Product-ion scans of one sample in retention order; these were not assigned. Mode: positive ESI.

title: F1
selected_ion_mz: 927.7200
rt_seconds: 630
peak_list:
  927.7227: 100
  925.7114: 73
  924.6996: 24
  923.6926: 18
  924.6476: 15
  923.7592: 12
  923.6459: 9
  226.9511: 9
  381.2502: 9
  645.4822: 7
  601.4429: 7
  842.6231: 7
  643.4891: 7
  841.6163: 7
  670.4616: 6
  376.2118: 6
  757.5597: 6
  646.4728: 6
  383.2261: 6
  354.2352: 6
  629.4725: 5
  363.2398: 5
  672.4742: 5
  815.5993: 5
  337.2138: 5
  671.5343: 5
  795.5763: 5
  321.2095: 5
  173.1491: 5
  688.5103: 5
  216.9147: 5
  353.2269: 5
  365.2232: 5
  801.6108: 5
  349.2381: 4
  797.5838: 4

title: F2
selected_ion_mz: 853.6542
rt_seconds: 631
peak_list:
  853.6592: 100
  291.1946: 19
  851.6284: 17
  627.4554: 11
  850.6224: 11
  601.4252: 9
  783.5950: 9
  335.2231: 8
  319.2126: 8
  363.2522: 7
  309.1659: 6
  599.4112: 6
  785.5497: 6
  573.3785: 6
  253.1163: 6
  545.3901: 6
  849.6073: 5
  573.4768: 5
  628.4322: 5
  319.1792: 5
  292.1926: 5
  146.9512: 5
  586.4565: 5
  612.4957: 5
  336.2025: 5
  226.9436: 5
  557.3875: 5
  313.2777: 4
  320.2160: 4
  525.3552: 4
  625.5006: 4
  95.0884: 4
  585.4394: 4
  333.1725: 4
  351.1914: 4
  357.2195: 4

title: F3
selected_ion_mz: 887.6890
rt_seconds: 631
peak_list:
  887.6942: 100
  885.6874: 62
  226.9512: 26
  884.6922: 20
  367.2387: 15
  883.6897: 15
  158.9647: 12
  885.5403: 11
  659.4783: 9
  883.5973: 9
  884.6179: 8
  631.4667: 8
  395.2703: 6
  293.1751: 6
  323.2181: 6
  885.4824: 6
  317.2079: 5
  660.5024: 5
  783.6246: 4
  885.3062: 4
  885.4261: 4
  884.4948: 4
  337.2366: 4
  647.4861: 4
  365.2085: 4
  817.6592: 4
  771.5483: 4
  617.4776: 4
  661.5038: 4
  757.5986: 4
  826.6102: 4
  310.1250: 4
  293.2119: 4
  111.1336: 3
  614.4805: 3
  158.9380: 3

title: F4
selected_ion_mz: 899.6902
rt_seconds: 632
peak_list:
  899.6893: 100
  897.6844: 86
  226.9515: 16
  896.6498: 15
  895.6722: 11
  830.6578: 9
  349.2341: 8
  353.2227: 8
  377.2652: 8
  645.4766: 8
  643.4506: 8
  647.4506: 8
  615.3885: 8
  827.6173: 8
  349.2175: 7
  644.4160: 7
  647.5025: 7
  617.4743: 7
  354.2154: 7
  351.2146: 7
  673.5059: 7
  897.5120: 7
  675.4847: 6
  829.6234: 6
  381.2228: 6
  633.4006: 6
  629.4763: 6
  830.6046: 6
  619.4636: 6
  671.4765: 6
  615.4717: 6
  614.3869: 6
  895.6013: 5
  275.1684: 5
  573.4621: 5
  545.3312: 5

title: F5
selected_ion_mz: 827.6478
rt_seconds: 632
peak_list:
  825.6196: 100
  291.1920: 51
  253.1059: 44
  824.6202: 36
  281.1376: 33
  226.9513: 33
  824.5947: 29
  571.4107: 29
  573.4091: 28
  253.0809: 26
  308.1877: 25
  575.3905: 25
  823.6088: 24
  279.1212: 24
  307.1871: 22
  277.1362: 22
  283.1378: 21
  585.3902: 21
  572.4106: 21
  757.5858: 21
  759.5668: 20
  265.1707: 20
  823.5491: 20
  292.1902: 19
  571.4611: 19
  574.4230: 19
  251.1250: 19
  573.3619: 19
  547.3519: 18
  758.5932: 18
  601.4351: 18
  225.1089: 18
  756.5809: 18
  291.1583: 17
  475.2805: 17
  585.4615: 17

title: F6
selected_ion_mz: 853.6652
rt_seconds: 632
peak_list:
  851.6369: 100
  599.4494: 51
  783.5935: 49
  335.1729: 43
  226.9524: 39
  319.2184: 35
  573.4442: 35
  277.1782: 34
  317.2077: 34
  335.2167: 31
  783.4394: 31
  811.6400: 30
  265.1848: 30
  717.5970: 29
  851.5326: 29
  627.4933: 28
  336.2234: 27
  600.4193: 26
  575.3948: 26
  783.5356: 25
  627.4219: 25
  849.6396: 25
  158.9626: 23
  573.3776: 23
  585.4689: 22
  571.3932: 21
  587.3989: 21
  611.4655: 21
  216.9223: 20
  253.0970: 20
  543.1680: 20
  361.2006: 20
  307.1907: 20
  626.4455: 20
  598.4265: 20
  613.3405: 20

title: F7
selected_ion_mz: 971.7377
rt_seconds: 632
peak_list:
  969.7490: 100
  226.9503: 69
  158.9622: 37
  968.7158: 37
  901.7007: 32
  967.7468: 30
  969.5912: 22
  901.6488: 18
  902.6705: 17
  311.1788: 16
  226.9155: 16
  657.4974: 13
  771.5904: 13
  189.0154: 12
  699.5057: 12
  831.6314: 12
  353.2334: 12
  592.3798: 11
  903.6915: 11
  968.6495: 11
  279.1259: 11
  294.9373: 11
  409.2508: 11
  396.2297: 10
  743.5204: 10
  362.9113: 10
  769.5134: 10
  901.5611: 10
  590.4044: 10
  769.5980: 10
  393.2690: 9
  179.0677: 9
  367.2351: 9
  425.2697: 9
  462.2184: 9
  591.3716: 9

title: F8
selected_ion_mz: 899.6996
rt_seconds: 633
peak_list:
  899.6954: 100
  897.6893: 77
  349.2362: 18
  643.4595: 12
  829.7045: 12
  377.2190: 10
  896.6824: 10
  226.9432: 9
  829.6182: 9
  619.4593: 8
  645.4750: 8
  121.1034: 8
  895.7100: 8
  351.2046: 8
  897.4895: 8
  323.2176: 8
  353.2286: 8
  641.4753: 7
  647.4567: 7
  617.4634: 7
  158.9653: 7
  349.2100: 6
  325.1919: 6
  671.4838: 6
  347.1771: 6
  357.2047: 6
  896.6113: 6
  646.4454: 6
  895.6642: 6
  618.4402: 6
  795.6218: 5
  673.4922: 5
  795.5612: 5
  327.1457: 5
  324.1472: 5
  575.4717: 5

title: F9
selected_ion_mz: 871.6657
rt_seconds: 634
peak_list:
  871.6707: 100
  869.6522: 41
  868.6898: 26
  226.9533: 23
  769.5804: 20
  349.2353: 15
  868.6511: 13
  351.2116: 12
  867.6030: 11
  770.6052: 10
  867.6876: 10
  867.6497: 9
  135.1185: 7
  379.2386: 6
  617.4138: 6
  643.4695: 6
  321.1975: 6
  321.1681: 6
  523.4709: 6
  613.4536: 5
  619.4523: 5
  618.4708: 5
  158.9562: 5
  325.2289: 5
  295.1924: 5
  869.4961: 5
  620.4338: 5
  381.2451: 5
  293.1660: 5
  645.4807: 5
  647.4905: 5
  325.1883: 4
  186.1301: 4
  303.0500: 4
  616.4543: 4
  617.4608: 4

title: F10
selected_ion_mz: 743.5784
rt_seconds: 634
peak_list:
  743.5776: 100
  605.5170: 23
  489.3484: 15
  741.5620: 14
  606.5118: 12
  197.0813: 11
  195.0610: 10
  487.3425: 9
  461.3184: 9
  571.4626: 8
  550.4860: 8
  158.9646: 7
  487.3198: 7
  549.4912: 7
  491.3148: 7
  489.3058: 6
  741.4630: 6
  617.4539: 6
  225.1150: 6
  517.3574: 6
  605.3740: 6
  195.1020: 5
  490.3284: 5
  239.2325: 5
  608.5178: 5
  173.1209: 5
  223.1283: 5
  183.0663: 5
  100.0405: 5
  200.9434: 5
  111.0784: 5
  157.1095: 5
  575.5002: 5
  221.1160: 5
  603.5308: 5
  301.2159: 5

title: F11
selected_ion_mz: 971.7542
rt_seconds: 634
peak_list:
  971.7439: 100
  969.7555: 63
  969.6798: 46
  226.9500: 33
  395.2785: 25
  968.7272: 24
  901.7454: 19
  969.5884: 19
  902.7034: 18
  967.7224: 18
  901.6757: 16
  968.6310: 11
  158.9742: 9
  158.9576: 8
  835.6160: 8
  362.9272: 8
  353.2403: 8
  365.2232: 7
  463.2179: 7
  907.7016: 7
  396.2588: 7
  900.7074: 7
  363.1935: 7
  498.9081: 7
  367.2346: 6
  883.5964: 6
  381.2576: 6
  968.4691: 6
  689.5437: 6
  661.4715: 6
  515.3644: 6
  645.4566: 5
  216.9183: 5
  294.9232: 5
  689.4867: 5
  164.9259: 5

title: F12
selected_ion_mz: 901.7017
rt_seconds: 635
peak_list:
  901.6993: 100
  899.7004: 87
  898.7046: 38
  226.9509: 36
  158.9607: 26
  897.6768: 24
  353.2275: 22
  898.6197: 17
  645.4713: 13
  619.4498: 9
  897.5886: 9
  835.6293: 8
  673.4892: 8
  617.4671: 8
  898.7716: 8
  351.2423: 7
  647.4996: 7
  831.6631: 7
  674.5174: 7
  661.4690: 6
  647.4272: 6
  591.4124: 6
  646.4789: 6
  646.4385: 6
  629.4884: 6
  649.4506: 6
  349.2251: 5
  731.5646: 5
  121.0983: 5
  325.1974: 5
  350.2473: 5
  832.6573: 5
  354.2367: 5
  377.2222: 5
  899.8643: 5
  561.3967: 5

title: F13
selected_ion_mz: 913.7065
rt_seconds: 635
peak_list:
  913.7094: 100
  911.6913: 56
  910.7100: 27
  226.9557: 21
  909.6915: 14
  367.2413: 13
  365.2260: 11
  395.2745: 11
  659.4835: 10
  687.5155: 9
  843.7065: 9
  631.4531: 8
  158.9659: 7
  381.2311: 7
  909.6328: 6
  657.4773: 6
  843.6219: 6
  349.2358: 5
  627.4229: 5
  368.2296: 5
  391.2538: 5
  519.4268: 5
  363.2316: 5
  658.4494: 5
  659.4373: 5
  642.4706: 4
  366.2455: 4
  911.4268: 4
  158.9485: 4
  577.3548: 4
  845.5790: 4
  685.4800: 4
  893.7083: 4
  396.2847: 4
  844.7170: 4
  688.5052: 4

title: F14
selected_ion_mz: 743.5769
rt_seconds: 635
peak_list:
  743.5738: 100
  605.5087: 40
  489.3492: 21
  741.5557: 20
  195.1002: 12
  197.0774: 12
  487.3215: 11
  549.4761: 11
  491.3566: 11
  223.1248: 10
  606.5043: 9
  515.3616: 8
  741.4993: 8
  463.3018: 7
  741.4506: 6
  517.3311: 6
  741.6711: 6
  607.5064: 6
  336.9187: 5
  490.3243: 5
  177.1740: 5
  571.4301: 5
  441.3314: 5
  158.9632: 5
  211.2078: 5
  490.2630: 5
  196.0954: 5
  225.0818: 5
  472.3542: 5
  200.9462: 5
  174.1167: 5

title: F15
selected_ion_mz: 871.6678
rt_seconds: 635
peak_list:
  871.6712: 100
  869.6860: 47
  868.7003: 25
  868.6388: 16
  226.9484: 14
  645.4731: 13
  349.2319: 13
  769.5860: 13
  867.7126: 12
  109.0979: 11
  868.7656: 11
  158.9645: 10
  353.2288: 9
  867.6538: 9
  613.4341: 9
  868.5688: 8
  95.0837: 8
  648.5042: 8
  770.6041: 8
  647.4685: 7
  321.2242: 7
  619.4714: 7
  645.4331: 7
  802.6363: 6
  296.1861: 6
  615.4453: 6
  325.1909: 6
  349.2003: 6
  337.2354: 6
  601.4725: 6
  869.5015: 6
  801.5663: 5
  547.3915: 5
  617.4463: 5
  559.3601: 5
  630.4356: 5

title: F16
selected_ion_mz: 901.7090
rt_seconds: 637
peak_list:
  901.7098: 100
  899.7093: 55
  899.6729: 49
  898.6887: 26
  226.9513: 22
  897.6736: 21
  353.2256: 18
  158.9620: 15
  899.5725: 11
  645.4741: 10
  899.4576: 7
  815.6015: 6
  349.2304: 6
  795.6096: 6
  897.5699: 6
  351.2153: 5
  294.9476: 5
  835.6204: 5
  647.4656: 5
  619.4584: 4
  354.2424: 4
  378.2346: 4
  643.4605: 4
  833.6107: 4
  617.4034: 4
  885.6973: 4
  648.4860: 4
  95.0823: 4
  379.2159: 3
  672.4952: 3
  449.2889: 3
  631.5363: 3
  645.3946: 3
  643.5044: 3
  897.4235: 3
  673.4969: 3

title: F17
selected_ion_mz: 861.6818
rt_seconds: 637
peak_list:
  861.6750: 100
  859.6585: 56
  367.2407: 28
  633.4641: 19
  859.4918: 14
  226.9506: 13
  858.6500: 12
  857.6400: 12
  757.5947: 11
  285.2373: 8
  149.1373: 7
  795.5302: 7
  349.2351: 7
  339.2865: 6
  858.5879: 6
  317.2137: 6
  311.1523: 6
  634.4452: 6
  495.4185: 6
  795.5784: 6
  607.4086: 5
  291.1877: 5
  796.5351: 5
  859.3974: 5
  605.4199: 5
  631.4384: 5
  489.3427: 5
  211.1852: 5
  285.1357: 5
  123.1059: 5
  588.3555: 5
  158.9637: 5
  757.5365: 5
  758.5732: 5
  587.5039: 4
  312.1120: 4

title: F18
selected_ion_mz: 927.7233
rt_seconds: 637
peak_list:
  927.7117: 100
  925.6942: 97
  924.7011: 31
  226.9518: 25
  158.9585: 21
  923.6735: 17
  645.4680: 14
  353.2197: 13
  856.6772: 11
  861.6846: 10
  351.2277: 10
  923.5883: 10
  925.5454: 9
  631.4704: 9
  382.2381: 8
  591.4756: 8
  643.4697: 8
  641.4459: 7
  323.2072: 7
  669.4949: 7
  855.7200: 7
  841.6105: 7
  671.4522: 7
  405.2556: 7
  629.4777: 7
  796.6082: 7
  856.6039: 7
  659.4365: 7
  377.2469: 6
  703.5161: 6
  783.5747: 6
  673.4911: 6
  855.6573: 6
  659.4977: 6
  759.5869: 6
  149.1321: 6

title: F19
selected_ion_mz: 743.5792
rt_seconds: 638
peak_list:
  743.5779: 100
  195.1005: 25
  489.3569: 22
  605.5050: 19
  200.9516: 14
  461.3259: 11
  197.0858: 8
  487.3245: 8
  572.4694: 8
  439.3391: 8
  571.4617: 8
  515.3737: 7
  741.5705: 7
  173.1121: 7
  606.5297: 6
  550.4918: 6
  549.4955: 6
  205.0866: 6
  375.2428: 5
  463.2685: 5
  196.0974: 5
  519.3563: 5
  209.1134: 5
  741.3322: 5
  137.1314: 5
  468.3527: 5
  209.0810: 5
  493.3844: 5
  495.4012: 5
  135.0003: 4
  551.4966: 4
  169.0408: 4
  490.3664: 4
  521.4598: 4
  167.0698: 4
  226.9550: 4

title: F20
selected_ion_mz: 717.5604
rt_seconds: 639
peak_list:
  717.5602: 100
  461.3210: 21
  715.5559: 14
  195.0958: 14
  523.4717: 12
  489.3551: 11
  226.9566: 10
  489.2858: 9
  545.4171: 7
  489.3167: 7
  462.3278: 6
  545.4592: 6
  463.3259: 6
  349.1996: 6
  715.4979: 6
  714.4812: 5
  158.9695: 5
  117.0536: 5
  439.3105: 4
  524.4750: 4
  491.3537: 4
  715.4390: 4
  159.0972: 4
  249.2449: 4
  438.3154: 4
  645.4565: 4

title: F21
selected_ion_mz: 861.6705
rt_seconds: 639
peak_list:
  861.6783: 100
  859.6600: 64
  858.6584: 19
  367.2355: 19
  633.4697: 17
  226.9505: 17
  859.5643: 13
  858.7108: 12
  158.9628: 12
  857.7136: 11
  857.6791: 10
  757.5846: 10
  758.6083: 8
  283.1126: 8
  611.4517: 7
  857.6041: 7
  365.2349: 7
  633.4116: 7
  603.4197: 6
  475.3495: 6
  149.1300: 6
  311.1670: 6
  311.1490: 5
  294.9421: 5
  606.4321: 5
  181.0812: 5
  583.4332: 5
  729.5502: 5
  314.2855: 5
  630.4364: 5
  634.4550: 5
  795.5782: 5
  588.4810: 5
  321.1791: 4
  366.2389: 4
  319.1946: 4

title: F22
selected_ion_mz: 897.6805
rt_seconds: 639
peak_list:
  895.6796: 100
  349.2367: 52
  895.6052: 41
  671.4954: 41
  827.6355: 41
  829.6644: 40
  643.4222: 39
  619.4395: 38
  671.4597: 35
  893.7162: 35
  226.9419: 33
  894.6760: 32
  643.4855: 31
  349.2006: 30
  353.2363: 30
  617.4565: 29
  829.5959: 28
  830.6381: 27
  351.2333: 23
  657.4938: 23
  759.5942: 22
  561.4006: 22
  831.5922: 21
  623.4496: 21
  377.2160: 21
  379.2365: 21
  585.4574: 21
  643.3254: 21
  518.3130: 20
  672.4412: 20
  351.1968: 19
  832.6625: 19
  176.0722: 19
  321.2035: 19
  352.8716: 19
  645.4717: 19

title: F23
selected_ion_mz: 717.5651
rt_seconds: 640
peak_list:
  717.5619: 100
  195.0972: 27
  489.3574: 16
  715.5460: 16
  461.3215: 15
  523.4604: 13
  439.3383: 9
  573.4979: 9
  181.0854: 8
  467.3776: 8
  196.1023: 7
  551.5096: 7
  109.0976: 7
  495.4088: 6
  524.4766: 6
  490.3480: 6
  169.0479: 6
  137.1263: 6
  184.0649: 6
  113.1305: 5
  491.3388: 5
  257.2496: 5
  459.2849: 5
  475.3351: 5
  545.4059: 5
  490.3023: 5
  120.0833: 5
  715.4378: 5
  476.3407: 5

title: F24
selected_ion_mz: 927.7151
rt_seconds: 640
peak_list:
  927.7247: 100
  925.7192: 73
  924.6896: 24
  226.9547: 21
  925.5910: 16
  923.6985: 15
  671.4967: 11
  675.4700: 10
  158.9650: 9
  673.4606: 9
  647.5045: 9
  643.4444: 9
  377.2129: 8
  861.6697: 8
  669.4604: 8
  575.5066: 7
  671.4222: 7
  353.2025: 6
  375.2143: 6
  925.5272: 6
  699.5293: 5
  490.3521: 5
  670.4456: 5
  859.6802: 5
  293.2123: 5
  430.8955: 5
  613.4991: 5
  685.5122: 5
  827.6608: 5
  812.5941: 5
  379.1839: 5
  381.2491: 5
  860.6409: 5
  367.2213: 5
  857.6903: 5
  922.6952: 5

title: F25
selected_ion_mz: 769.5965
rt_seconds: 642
peak_list:
  769.6015: 100
  226.9471: 40
  631.5275: 20
  487.3408: 15
  632.5025: 13
  516.3610: 11
  158.9664: 10
  767.5912: 9
  632.5405: 8
  226.9205: 8
  195.0959: 8
  181.0857: 7
  277.1709: 7
  576.5128: 7
  597.4816: 7
  517.3448: 7
  541.3903: 6
  223.1248: 6
  488.3446: 6
  575.4689: 6
  489.3539: 6
  306.2100: 6
  491.3632: 6
  491.3180: 5
  631.3587: 5
  205.0811: 5
  294.9401: 5
  251.1628: 5
  545.4261: 5
  225.1139: 5
  602.3580: 5
  209.0792: 4
  598.4745: 4
  297.2846: 4
  403.2274: 4
  219.0990: 4

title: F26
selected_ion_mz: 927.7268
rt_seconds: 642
peak_list:
  927.7221: 100
  925.7156: 75
  924.7267: 29
  923.7025: 18
  924.6622: 15
  226.9486: 11
  158.9680: 11
  351.2283: 10
  349.2397: 10
  925.5795: 9
  855.7078: 9
  395.2526: 8
  671.5104: 8
  645.4773: 8
  377.2292: 7
  381.2267: 7
  673.5096: 7
  407.2799: 7
  860.6525: 6
  925.5380: 6
  216.9147: 6
  557.3641: 6
  856.6777: 6
  356.1989: 6
  616.4661: 6
  643.4650: 6
  95.0870: 6
  365.2249: 6
  626.4830: 6
  113.0953: 5
  924.5132: 5
  379.2920: 5
  381.2581: 5
  641.4823: 5
  647.4135: 5
  867.6254: 5

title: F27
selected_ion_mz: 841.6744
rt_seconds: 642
peak_list:
  841.6842: 100
  839.6545: 83
  226.9540: 45
  839.5427: 28
  293.2059: 20
  319.2210: 18
  291.1906: 17
  362.9337: 17
  613.4333: 15
  771.5895: 14
  297.1743: 14
  613.4829: 13
  263.1586: 12
  585.4536: 12
  335.2128: 11
  599.4311: 11
  560.3917: 10
  599.5121: 10
  184.0603: 10
  297.1436: 9
  291.1620: 8
  295.1548: 8
  769.6119: 8
  533.3740: 8
  615.4199: 8
  430.8643: 8
  588.4069: 8
  430.9071: 7
  561.3767: 7
  517.4199: 7
  838.6655: 7
  317.2025: 7
  141.1573: 7
  558.4048: 7
  221.0792: 7
  557.4223: 7

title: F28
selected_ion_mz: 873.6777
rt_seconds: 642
peak_list:
  873.6787: 100
  871.6781: 83
  870.7020: 29
  226.9482: 24
  870.6352: 24
  869.6716: 18
  869.7233: 18
  871.5250: 12
  351.2119: 12
  349.2445: 12
  295.1903: 11
  323.2157: 10
  195.0957: 8
  615.4666: 8
  349.1862: 8
  325.1941: 8
  362.9149: 8
  297.1003: 8
  783.5803: 8
  869.5883: 8
  367.2400: 7
  349.2095: 7
  353.2209: 7
  617.3881: 7
  646.5275: 7
  158.9636: 6
  615.4365: 6
  617.4684: 6
  805.6312: 6
  528.3871: 6
  809.5943: 6
  630.4758: 6
  771.6028: 6
  647.5129: 6
  297.1747: 6
  645.4709: 6

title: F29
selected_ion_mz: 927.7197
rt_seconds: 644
peak_list:
  925.6979: 100
  924.7069: 33
  923.6999: 26
  226.9520: 24
  645.4693: 17
  291.1572: 16
  353.2286: 13
  377.2173: 13
  861.6930: 10
  855.6890: 10
  379.2018: 9
  856.7111: 9
  643.4797: 9
  629.4394: 9
  924.5473: 9
  857.7229: 8
  335.1947: 8
  671.3735: 8
  379.2459: 8
  669.4498: 8
  701.5015: 7
  303.1209: 7
  686.4821: 7
  796.5947: 7
  862.6455: 7
  857.6817: 7
  925.5387: 7
  349.2216: 7
  617.4127: 7
  860.6619: 7
  646.4355: 6
  601.3338: 6
  381.2329: 6
  409.1741: 6
  869.6947: 6
  489.3698: 6

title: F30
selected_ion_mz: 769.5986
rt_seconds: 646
peak_list:
  226.9496: 100
  632.5243: 20
  158.9604: 18
  195.0977: 16
  767.5775: 15
  362.9191: 13
  517.3529: 12
  631.5308: 12
  487.3331: 10
  197.0777: 9
  465.3672: 9
  575.5173: 9
  489.3487: 8
  461.3016: 8
  542.3768: 7
  97.1067: 6
  265.1785: 6
  129.0456: 6
  631.4276: 6
  221.1196: 6
  253.1389: 6
  362.8720: 6
  294.9407: 6
  519.3674: 6
  703.5831: 5
  489.3183: 5
  165.1093: 5
  224.1438: 5
  165.1286: 5
  121.1069: 5
  265.2614: 5
  531.3683: 5
  487.2375: 5
  516.3663: 5
  209.0788: 5
  515.3615: 5

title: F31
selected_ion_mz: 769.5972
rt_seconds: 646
peak_list:
  226.9524: 100
  769.5954: 100
  158.9625: 24
  195.0957: 21
  294.9324: 17
  631.5223: 15
  489.3162: 14
  249.1371: 9
  265.1735: 9
  491.3434: 9
  167.0689: 9
  767.5550: 9
  205.0844: 8
  430.9216: 8
  490.3669: 8
  489.3513: 8
  632.5262: 8
  135.0961: 7
  517.3654: 7
  253.1460: 7
  205.0472: 7
  703.5289: 7
  767.6120: 7
  575.4869: 7
  227.1242: 6
  111.0835: 6
  305.2325: 6
  362.9285: 6
  485.2915: 6
  95.0771: 6
  519.3729: 6
  545.3782: 6
  631.4399: 6
  191.0685: 6
  767.4998: 6
  219.1136: 5

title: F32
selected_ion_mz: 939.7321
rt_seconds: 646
peak_list:
  939.7255: 100
  937.7097: 40
  226.9534: 30
  936.6818: 13
  937.6515: 13
  936.7267: 11
  935.6732: 11
  870.7038: 10
  367.2022: 8
  869.7218: 8
  365.2351: 8
  797.6181: 6
  362.9184: 6
  685.4749: 6
  657.4266: 6
  422.2892: 6
  397.2331: 6
  875.6965: 6
  871.6586: 5
  872.7238: 5
  158.9659: 5
  840.6417: 5
  936.6125: 5
  869.6349: 5
  937.5859: 5
  111.1124: 5
  642.5346: 5
  673.5295: 5
  657.5051: 5
  687.4683: 4
  827.6282: 4
  401.2313: 4
  626.4020: 4
  713.5339: 4
  870.6484: 4
  734.5826: 4

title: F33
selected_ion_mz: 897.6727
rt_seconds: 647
peak_list:
  895.6909: 100
  226.9427: 68
  353.2242: 47
  643.4579: 47
  349.2241: 41
  645.4773: 38
  827.6738: 38
  894.7010: 37
  831.6625: 35
  671.4674: 31
  615.4540: 28
  828.6812: 26
  757.5992: 25
  828.6355: 24
  830.6317: 24
  354.8902: 24
  549.4704: 23
  629.4755: 23
  351.2370: 23
  809.5876: 21
  625.4584: 20
  295.1502: 20
  367.2514: 19
  893.5905: 19
  619.4542: 18
  644.5018: 18
  761.5961: 18
  781.5328: 18
  381.2086: 18
  453.3371: 17
  640.3800: 17
  832.6095: 17
  513.2736: 17
  223.1381: 17
  371.1693: 17
  893.7536: 17

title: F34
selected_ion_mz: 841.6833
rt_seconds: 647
peak_list:
  839.6699: 100
  226.9509: 35
  267.1223: 23
  362.9189: 22
  265.1783: 16
  263.1548: 14
  109.1024: 13
  601.4235: 13
  587.3734: 13
  557.4049: 12
  599.4901: 12
  838.6882: 12
  775.5840: 12
  615.5026: 12
  158.9635: 11
  549.4890: 11
  772.5931: 11
  555.4156: 11
  349.2318: 11
  413.1619: 11
  587.4409: 9
  611.4549: 9
  294.9323: 9
  184.0791: 9
  837.6584: 9
  281.1329: 8
  559.4203: 8
  561.4895: 8
  770.5499: 8
  771.5997: 8
  613.4664: 8
  291.2017: 8
  773.6090: 8
  331.2099: 8
  291.1716: 8
  839.4760: 7

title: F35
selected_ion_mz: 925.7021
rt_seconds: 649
peak_list:
  923.6943: 100
  226.9514: 29
  858.6941: 27
  922.6649: 25
  855.6930: 20
  377.2353: 19
  645.4743: 17
  349.2334: 16
  349.2112: 15
  923.5754: 15
  921.6948: 15
  381.2273: 14
  161.1303: 14
  673.4616: 13
  861.6572: 13
  645.4299: 12
  323.1899: 12
  856.6156: 12
  671.4985: 11
  407.2569: 11
  857.6814: 11
  643.4531: 10
  226.9010: 10
  378.2354: 10
  405.2713: 10
  312.9702: 10
  351.2075: 10
  200.9505: 9
  669.5303: 9
  922.5901: 9
  379.1370: 9
  860.5949: 9
  855.6015: 9
  530.3519: 9
  921.6350: 9
  521.4374: 9

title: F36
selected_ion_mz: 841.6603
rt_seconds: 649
peak_list:
  841.6555: 100
  839.6559: 92
  226.9536: 43
  362.9211: 18
  263.1637: 18
  294.9476: 17
  587.4570: 14
  293.1648: 13
  321.2419: 13
  583.4449: 13
  557.3853: 12
  321.2017: 12
  772.5745: 12
  561.3856: 11
  307.1887: 11
  838.6122: 11
  158.9651: 10
  839.4930: 10
  264.1588: 10
  559.3842: 10
  349.2234: 9
  291.1749: 9
  333.1547: 9
  517.3590: 9
  773.5747: 9
  267.1118: 9
  615.4261: 9
  774.5835: 9
  769.6131: 8
  265.1478: 8
  295.1593: 8
  838.6795: 8
  601.4706: 8
  319.2159: 8
  430.9212: 8
  773.6202: 7

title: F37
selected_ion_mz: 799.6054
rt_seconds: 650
peak_list:
  799.6087: 100
  797.6125: 20
  545.3864: 16
  547.3934: 14
  225.1072: 13
  795.5732: 9
  226.9465: 9
  291.1776: 8
  796.5833: 8
  121.1026: 7
  517.3110: 7
  226.1156: 7
  517.3442: 6
  294.9352: 6
  731.5635: 6
  238.1490: 6
  279.1980: 6
  730.5450: 6
  158.9557: 6
  239.1259: 6
  263.2375: 6
  398.2589: 6
  121.0608: 6
  240.0991: 6
  211.0584: 6
  255.9512: 5
  338.2029: 5
  571.4580: 5
  517.1898: 5
  227.0900: 5
  734.5480: 5
  343.8719: 5

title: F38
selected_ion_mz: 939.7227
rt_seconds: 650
peak_list:
  939.7283: 100
  937.7173: 47
  226.9499: 31
  869.7404: 18
  936.7144: 18
  936.6839: 15
  935.6832: 13
  659.4514: 11
  873.6798: 10
  392.1917: 9
  867.7190: 9
  872.6436: 9
  769.5837: 9
  870.7157: 8
  935.7294: 8
  869.6391: 8
  871.7023: 8
  237.2290: 7
  868.6433: 7
  876.6836: 7
  876.6377: 7
  867.6523: 7
  367.2380: 7
  559.4042: 7
  937.4977: 7
  309.1453: 7
  335.2170: 7
  601.4480: 6
  158.9629: 6
  376.2184: 6
  263.1172: 6
  671.4647: 6
  937.5763: 6
  615.5261: 6
  227.2007: 6
  294.9148: 6

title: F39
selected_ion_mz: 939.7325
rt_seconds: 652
peak_list:
  939.7197: 100
  937.7211: 59
  226.9520: 18
  935.6819: 16
  869.7147: 15
  869.6583: 14
  870.7206: 14
  871.6641: 13
  936.6801: 13
  683.4787: 10
  362.1977: 9
  362.9248: 9
  659.4910: 9
  349.2258: 8
  657.4796: 8
  868.7162: 7
  655.4299: 7
  937.5503: 7
  601.3517: 7
  871.7427: 7
  350.2495: 7
  875.6976: 6
  687.4930: 6
  867.6671: 6
  363.2074: 6
  868.6362: 6
  683.4418: 6
  216.9262: 6
  391.1876: 6
  659.4474: 6
  616.4394: 5
  593.4023: 5
  629.4412: 5
  655.5004: 5
  685.4019: 5
  237.2225: 5

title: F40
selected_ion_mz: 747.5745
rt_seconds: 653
peak_list:
  747.5814: 100
  225.1088: 60
  745.5920: 33
  519.3652: 26
  491.3354: 25
  744.5729: 16
  523.4554: 12
  226.1134: 11
  169.0515: 11
  709.3651: 10
  492.3183: 10
  211.2067: 9
  211.0831: 8
  743.5840: 8
  109.1026: 8
  505.3589: 8
  743.5531: 7
  469.3498: 7
  577.4973: 7
  379.2198: 6
  275.1215: 6
  498.4281: 6
  745.4511: 6
  135.0826: 5
  489.3366: 5
  270.9770: 5
  143.0879: 5
  204.1245: 5
  520.3016: 5
  520.3865: 5
  327.2938: 5
  545.4512: 5
  195.0966: 5
  676.5120: 5

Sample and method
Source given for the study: animalia
Mass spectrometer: maXis
Preparation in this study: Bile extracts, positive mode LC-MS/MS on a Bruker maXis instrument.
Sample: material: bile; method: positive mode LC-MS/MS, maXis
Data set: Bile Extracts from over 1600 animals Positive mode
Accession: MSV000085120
